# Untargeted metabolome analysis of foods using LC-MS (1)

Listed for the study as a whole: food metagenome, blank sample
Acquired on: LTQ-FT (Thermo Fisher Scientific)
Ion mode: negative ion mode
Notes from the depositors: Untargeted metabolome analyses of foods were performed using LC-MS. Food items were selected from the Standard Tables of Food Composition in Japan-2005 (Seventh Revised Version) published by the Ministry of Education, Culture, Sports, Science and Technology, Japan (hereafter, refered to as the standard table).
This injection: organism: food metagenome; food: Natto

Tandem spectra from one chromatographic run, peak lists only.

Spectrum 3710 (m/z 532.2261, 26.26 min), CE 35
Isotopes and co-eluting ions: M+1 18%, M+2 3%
(514.275,100)

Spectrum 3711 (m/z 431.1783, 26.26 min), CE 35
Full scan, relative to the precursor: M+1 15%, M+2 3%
(282.194,5); (300.076,10); (315.328,3); (316.238,2); (343.275,4); (386.280,7); (387.387,4); (395.283,10); (396.240,2); (400.332,8); (401.258,2); (412.251,12); (413.245,100)

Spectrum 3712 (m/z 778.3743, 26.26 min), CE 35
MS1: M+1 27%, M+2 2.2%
(585.402,23); (628.410,3); (629.391,14); (646.767,3); (647.462,7); (660.409,4); (673.528,6); (690.312,8); (691.381,19); (704.505,16); (716.477,5); (734.474,100); (748.493,21); (760.412,35)

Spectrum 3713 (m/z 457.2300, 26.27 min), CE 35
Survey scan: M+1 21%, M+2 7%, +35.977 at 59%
(284.201,5); (328.292,3); (342.291,10); (395.263,4); (412.343,78); (413.331,100); (438.270,6); (439.201,4)

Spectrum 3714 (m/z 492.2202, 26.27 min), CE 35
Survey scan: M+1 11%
(275.309,12); (277.269,7); (308.065,11); (328.385,6); (344.268,7); (345.300,19); (362.175,11); (363.277,9); (372.230,8); (375.464,16); (377.219,53); (378.341,7); (386.295,7); (430.218,27); (447.687,20); (448.437,80); (457.397,11); (462.341,100); (470.330,8); (473.508,10); (474.383,59); (475.143,26)

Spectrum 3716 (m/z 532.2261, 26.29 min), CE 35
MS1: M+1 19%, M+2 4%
(514.247,100)

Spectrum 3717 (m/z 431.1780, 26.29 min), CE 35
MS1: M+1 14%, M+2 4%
(202.060,2); (282.081,6); (300.123,8); (386.355,6); (387.341,2); (395.294,8); (396.307,2); (400.347,6); (413.156,100)

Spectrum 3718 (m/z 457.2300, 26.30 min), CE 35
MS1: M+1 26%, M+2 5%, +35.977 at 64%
(284.249,4); (328.286,3); (342.368,8); (395.219,5); (412.327,78); (413.310,100); (438.299,5); (439.322,5)

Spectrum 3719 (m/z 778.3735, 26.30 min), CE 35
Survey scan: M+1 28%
(585.357,19); (628.539,4); (629.381,12); (647.461,8); (660.490,3); (673.452,4); (690.331,8); (691.388,18); (704.491,16); (716.458,5); (734.441,100); (748.360,20); (759.578,3); (760.358,38)

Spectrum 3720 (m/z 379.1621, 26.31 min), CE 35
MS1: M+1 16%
(131.037,5); (146.079,3); (180.034,6); (220.150,28); (247.141,2); (264.106,100); (335.204,19); (349.226,4); (361.254,33)

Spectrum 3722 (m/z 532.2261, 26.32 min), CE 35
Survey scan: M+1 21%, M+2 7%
(514.239,100)

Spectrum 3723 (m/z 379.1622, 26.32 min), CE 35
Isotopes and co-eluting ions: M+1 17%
(113.961,2); (130.988,5); (146.070,3); (180.092,5); (220.134,29); (264.116,100); (335.234,20); (349.328,4); (361.263,32)

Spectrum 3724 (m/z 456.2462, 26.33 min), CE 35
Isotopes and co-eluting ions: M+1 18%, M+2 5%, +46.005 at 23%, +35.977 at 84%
(412.296,100); (438.300,5)

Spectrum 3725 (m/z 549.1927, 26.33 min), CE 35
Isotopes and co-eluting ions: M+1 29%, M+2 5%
(274.186,19); (275.179,28); (383.166,12); (384.133,7); (387.181,7); (403.371,21); (419.351,4); (433.270,7); (434.247,6); (459.286,4); (461.407,4); (486.330,6); (487.388,5); (504.366,13); (505.349,14); (512.312,6); (513.322,4); (518.220,12); (519.290,7); (530.246,100); (531.338,76); (539.705,9)

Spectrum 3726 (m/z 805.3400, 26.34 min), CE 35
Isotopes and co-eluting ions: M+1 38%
(743.380,16); (761.456,5); (769.440,3); (786.660,23); (787.399,100)

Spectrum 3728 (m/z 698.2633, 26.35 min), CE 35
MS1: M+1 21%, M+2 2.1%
(396.280,6); (403.224,6); (420.271,26); (440.269,10); (446.250,7); (447.319,9); (458.279,57); (464.285,88); (482.253,11); (533.264,7); (593.381,11); (611.284,24); (636.434,14); (650.384,6); (653.440,11); (654.388,9); (662.295,8); (667.937,11); (668.548,15); (679.346,18); (680.328,100); (681.412,5)

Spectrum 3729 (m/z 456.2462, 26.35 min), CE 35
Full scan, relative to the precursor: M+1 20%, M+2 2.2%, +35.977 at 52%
(412.304,100); (438.286,4)

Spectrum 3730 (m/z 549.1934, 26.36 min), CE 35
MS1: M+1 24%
(274.128,100); (275.199,5); (384.300,2); (387.276,3); (403.286,2); (503.216,6); (504.363,3); (505.329,7); (512.716,2); (518.465,3); (519.410,2); (530.187,32); (531.278,18); (539.814,3)

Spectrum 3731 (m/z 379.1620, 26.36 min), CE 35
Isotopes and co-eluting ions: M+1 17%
(131.002,6); (145.957,4); (180.099,7); (220.124,30); (236.971,2); (264.176,100); (289.348,2); (291.204,3); (335.305,22); (349.225,2); (361.196,37)

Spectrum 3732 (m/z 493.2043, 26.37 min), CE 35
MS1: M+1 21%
(192.967,7); (199.106,14); (215.022,9); (277.166,16); (293.130,10); (308.155,27); (346.223,12); (377.742,17); (378.430,32); (389.204,7); (401.206,8); (406.376,9); (421.163,15); (422.187,7); (445.455,11); (449.165,100); (451.255,10); (462.232,14); (463.370,73); (472.981,7); (474.193,6); (475.295,96)

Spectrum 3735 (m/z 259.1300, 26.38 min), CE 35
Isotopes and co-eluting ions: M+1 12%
(128.022,7); (129.981,6); (241.114,100)

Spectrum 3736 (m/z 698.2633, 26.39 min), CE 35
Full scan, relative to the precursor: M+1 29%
(215.130,7); (396.400,6); (402.286,6); (403.213,7); (420.297,31); (440.365,8); (446.243,7); (447.310,15); (458.224,66); (464.245,100); (482.267,16); (533.200,7); (569.265,6); (593.304,11); (611.266,28); (636.408,20); (653.411,7); (654.443,6); (662.254,8); (668.470,15); (679.487,23); (680.329,95)

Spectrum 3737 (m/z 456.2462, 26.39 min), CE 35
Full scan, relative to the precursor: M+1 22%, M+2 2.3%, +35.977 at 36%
(412.301,100); (438.306,4)

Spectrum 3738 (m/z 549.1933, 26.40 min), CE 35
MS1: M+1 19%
(243.185,4); (274.160,18); (275.222,20); (383.313,6); (384.065,5); (387.237,12); (403.236,13); (420.403,3); (433.366,8); (461.204,5); (462.367,6); (486.185,7); (487.248,4); (504.312,12); (505.378,12); (513.343,5); (518.251,6); (519.342,11); (530.258,100); (531.248,49); (531.974,6); (539.348,3)

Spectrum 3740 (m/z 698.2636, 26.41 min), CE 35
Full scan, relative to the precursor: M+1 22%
(371.256,5); (396.270,7); (403.258,5); (420.271,32); (440.329,6); (446.236,6); (447.222,15); (458.373,57); (464.322,100); (482.397,13); (533.300,10); (593.347,10); (611.342,27); (636.486,18); (650.423,6); (653.247,8); (654.337,6); (662.347,10); (668.262,24); (679.535,22); (680.358,90); (681.436,7)

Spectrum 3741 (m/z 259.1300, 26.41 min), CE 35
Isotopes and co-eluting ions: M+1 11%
(127.960,6); (130.128,7); (241.110,100)

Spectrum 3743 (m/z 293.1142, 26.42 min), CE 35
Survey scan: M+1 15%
(128.028,7); (164.014,16); (249.152,7); (275.113,100)

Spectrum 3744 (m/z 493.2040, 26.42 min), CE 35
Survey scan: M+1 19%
(231.234,9); (241.039,9); (277.285,13); (308.198,46); (308.977,11); (319.164,19); (364.205,29); (377.348,64); (378.284,48); (387.312,11); (388.294,10); (403.396,9); (421.125,22); (430.399,10); (444.529,9); (448.365,17); (449.353,47); (462.338,100); (463.260,66); (474.319,27); (475.315,94); (476.321,23)

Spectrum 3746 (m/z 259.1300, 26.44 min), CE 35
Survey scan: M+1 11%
(128.056,7); (130.053,6); (241.093,100)

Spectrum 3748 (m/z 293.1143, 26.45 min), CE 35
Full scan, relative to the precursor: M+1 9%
(127.966,8); (164.020,16); (249.237,5); (275.100,100)

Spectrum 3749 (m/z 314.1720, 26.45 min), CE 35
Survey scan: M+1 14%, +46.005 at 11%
(103.955,7); (185.207,2); (227.289,10); (239.236,3); (240.257,26); (252.236,10); (266.187,4); (270.141,13); (284.179,100); (296.164,3)

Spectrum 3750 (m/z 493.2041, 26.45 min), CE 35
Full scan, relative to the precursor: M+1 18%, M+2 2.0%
(236.006,13); (258.237,15); (264.180,17); (277.296,38); (308.115,34); (362.285,13); (364.381,31); (377.386,38); (378.359,41); (403.047,11); (405.461,16); (421.155,17); (432.298,16); (448.193,20); (449.328,33); (451.077,12); (462.390,100); (463.398,82); (473.835,21); (475.142,94); (476.363,27); (483.967,25)

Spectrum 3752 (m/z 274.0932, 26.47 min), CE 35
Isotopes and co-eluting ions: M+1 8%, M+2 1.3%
(88.881,100); (141.910,18); (154.052,15); (166.050,15); (183.989,9); (202.064,19); (230.180,16); (232.155,77); (244.178,6); (256.255,8)

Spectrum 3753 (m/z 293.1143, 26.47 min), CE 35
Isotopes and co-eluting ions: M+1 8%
(128.042,7); (164.084,16); (249.234,7); (275.104,100)

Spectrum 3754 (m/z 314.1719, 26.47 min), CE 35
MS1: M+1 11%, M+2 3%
(104.013,6); (185.136,3); (227.187,12); (239.245,2); (240.231,27); (252.173,11); (266.255,4); (270.250,14); (284.249,100); (296.260,3)

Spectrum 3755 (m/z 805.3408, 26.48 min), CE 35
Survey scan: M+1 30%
(743.338,15); (761.509,2); (786.483,11); (787.368,100)

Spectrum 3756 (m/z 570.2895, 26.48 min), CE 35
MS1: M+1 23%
(394.234,8); (522.344,17); (523.361,5); (540.373,100); (541.387,30); (552.328,15); (553.378,7)

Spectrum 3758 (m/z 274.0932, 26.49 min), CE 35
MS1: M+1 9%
(88.962,100); (98.973,2); (100.026,4); (130.041,2); (141.964,19); (153.999,8); (166.047,10); (184.048,14); (202.048,25); (230.177,15); (232.112,82); (244.272,4); (256.216,12)

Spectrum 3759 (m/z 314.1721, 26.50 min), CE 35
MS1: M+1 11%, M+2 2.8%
(103.993,6); (227.139,15); (239.154,2); (240.253,28); (252.257,10); (266.134,3); (270.208,12); (284.178,100); (296.269,4)

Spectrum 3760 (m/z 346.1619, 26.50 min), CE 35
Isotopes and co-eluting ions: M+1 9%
(103.938,3); (128.005,19); (185.126,2); (215.001,25); (223.066,5); (230.228,2); (241.176,5); (298.195,18); (301.271,2); (302.248,5); (310.161,15); (315.262,2); (316.107,2); (328.172,100)

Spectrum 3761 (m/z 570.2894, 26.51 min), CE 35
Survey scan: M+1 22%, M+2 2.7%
(394.255,9); (395.389,2); (522.360,20); (523.451,6); (527.442,2); (540.368,100); (541.366,35); (552.305,17); (553.284,9)

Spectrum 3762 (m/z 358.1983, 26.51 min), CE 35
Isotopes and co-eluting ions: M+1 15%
(127.935,7); (209.180,4); (211.155,5); (227.129,3); (229.218,14); (242.215,12); (243.240,11); (257.263,11); (314.257,100); (339.203,6); (340.299,4); (341.289,3)

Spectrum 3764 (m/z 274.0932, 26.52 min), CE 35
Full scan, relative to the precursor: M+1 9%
(88.948,100); (99.861,4); (112.088,4); (138.026,3); (142.049,16); (153.949,7); (165.955,14); (184.072,16); (200.117,2); (202.093,26); (215.219,3); (230.073,16); (232.051,72); (256.217,11)

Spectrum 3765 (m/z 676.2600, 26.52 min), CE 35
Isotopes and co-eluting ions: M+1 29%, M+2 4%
(382.200,3); (461.266,3); (614.299,31); (615.386,7); (632.257,100); (657.341,14); (658.286,33); (659.324,8)

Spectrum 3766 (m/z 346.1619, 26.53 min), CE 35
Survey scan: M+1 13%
(127.951,18); (185.047,2); (215.129,17); (223.112,7); (241.125,5); (298.206,22); (301.252,8); (302.203,5); (310.178,13); (315.234,4); (328.157,100)

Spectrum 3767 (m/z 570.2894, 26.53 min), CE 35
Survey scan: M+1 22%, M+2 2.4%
(394.303,8); (395.295,3); (522.376,18); (523.428,6); (540.373,100); (541.389,30); (552.343,16); (553.323,8)

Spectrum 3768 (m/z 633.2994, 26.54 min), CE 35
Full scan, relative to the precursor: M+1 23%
(242.149,3); (349.215,4); (389.332,2); (392.341,4); (393.274,3); (410.314,76); (433.318,17); (435.288,2); (452.378,9); (504.412,11); (572.905,2); (573.533,3); (588.378,4); (589.445,6); (591.389,26); (597.403,2); (598.372,7); (603.436,6); (614.312,14); (615.366,100); (616.376,35)

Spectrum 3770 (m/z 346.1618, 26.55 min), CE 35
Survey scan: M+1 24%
(128.034,22); (179.077,3); (184.844,2); (215.104,19); (223.153,5); (241.093,8); (284.126,3); (298.180,20); (301.211,8); (302.273,7); (310.245,16); (315.241,5); (316.307,2); (328.174,100)

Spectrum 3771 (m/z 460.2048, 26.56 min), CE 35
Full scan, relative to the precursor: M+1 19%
(330.272,2); (344.250,2); (372.348,3); (412.309,4); (415.251,43); (416.360,9); (425.257,2); (429.248,5); (430.287,3); (442.273,100)

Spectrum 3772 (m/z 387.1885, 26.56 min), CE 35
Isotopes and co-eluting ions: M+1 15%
(127.998,10); (145.108,5); (238.070,11); (241.104,19); (256.112,25); (258.190,4); (271.141,3); (272.161,3); (300.335,2); (343.232,9); (357.350,13); (369.259,100)

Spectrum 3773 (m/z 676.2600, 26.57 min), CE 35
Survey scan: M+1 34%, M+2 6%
(417.308,2); (461.142,3); (614.296,30); (615.416,5); (632.271,100); (640.316,4); (657.336,14); (658.273,31); (659.385,5)

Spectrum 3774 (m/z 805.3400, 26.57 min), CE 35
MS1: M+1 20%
(578.320,3); (676.617,2); (685.531,2); (742.769,3); (743.408,16); (760.530,4); (761.417,7); (775.307,3); (786.616,28); (787.444,100); (788.608,3)

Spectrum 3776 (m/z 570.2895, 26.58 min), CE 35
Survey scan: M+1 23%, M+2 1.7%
(394.365,8); (522.370,17); (540.355,100); (551.456,3); (552.317,14)

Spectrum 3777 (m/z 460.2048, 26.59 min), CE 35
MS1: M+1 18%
(199.087,3); (200.131,2); (281.226,2); (328.333,2); (330.390,2); (344.307,4); (358.302,2); (372.247,2); (397.325,3); (412.281,4); (415.306,35); (416.342,9); (424.411,2); (425.330,5); (429.281,6); (430.220,5); (441.430,16); (442.234,100)

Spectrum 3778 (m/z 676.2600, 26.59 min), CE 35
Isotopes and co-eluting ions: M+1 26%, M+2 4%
(382.258,4); (417.263,3); (614.263,32); (615.305,6); (631.603,11); (632.314,100); (657.483,21); (658.348,35); (659.248,8)

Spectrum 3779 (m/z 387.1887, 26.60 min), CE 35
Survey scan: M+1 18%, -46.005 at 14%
(127.999,10); (145.104,4); (238.096,10); (241.217,21); (256.101,23); (258.178,4); (272.161,4); (343.309,7); (357.412,11); (369.207,100)

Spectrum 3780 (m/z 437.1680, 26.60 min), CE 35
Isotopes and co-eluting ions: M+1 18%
(128.060,3); (145.089,2); (167.118,4); (256.031,3); (291.201,100); (308.144,3); (392.318,10); (406.335,8); (418.394,6); (419.290,26)

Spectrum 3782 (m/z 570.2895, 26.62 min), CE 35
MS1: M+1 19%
(394.337,8); (522.339,16); (540.314,100); (551.356,2); (552.395,13)

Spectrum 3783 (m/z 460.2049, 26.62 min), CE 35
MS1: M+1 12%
(415.374,6); (416.324,3); (442.231,100)

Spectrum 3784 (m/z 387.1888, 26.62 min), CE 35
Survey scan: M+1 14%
(127.964,10); (144.984,5); (238.179,10); (241.171,21); (256.175,22); (258.272,4); (272.214,4); (343.238,8); (357.388,10); (369.331,100)

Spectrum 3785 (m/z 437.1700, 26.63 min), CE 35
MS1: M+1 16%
(127.987,3); (167.027,5); (256.098,4); (291.133,100); (392.227,4); (393.292,2); (406.225,2); (419.270,30)

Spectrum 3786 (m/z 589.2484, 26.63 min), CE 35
(425.252,9); (459.319,3); (487.320,2); (514.397,3); (523.324,3); (526.395,3); (544.338,17); (545.430,6); (552.611,2); (553.359,8); (555.371,6); (570.354,53); (571.328,100); (572.352,2)

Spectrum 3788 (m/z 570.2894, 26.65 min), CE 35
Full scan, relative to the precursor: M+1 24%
(394.246,9); (522.400,17); (540.351,100); (552.232,14)
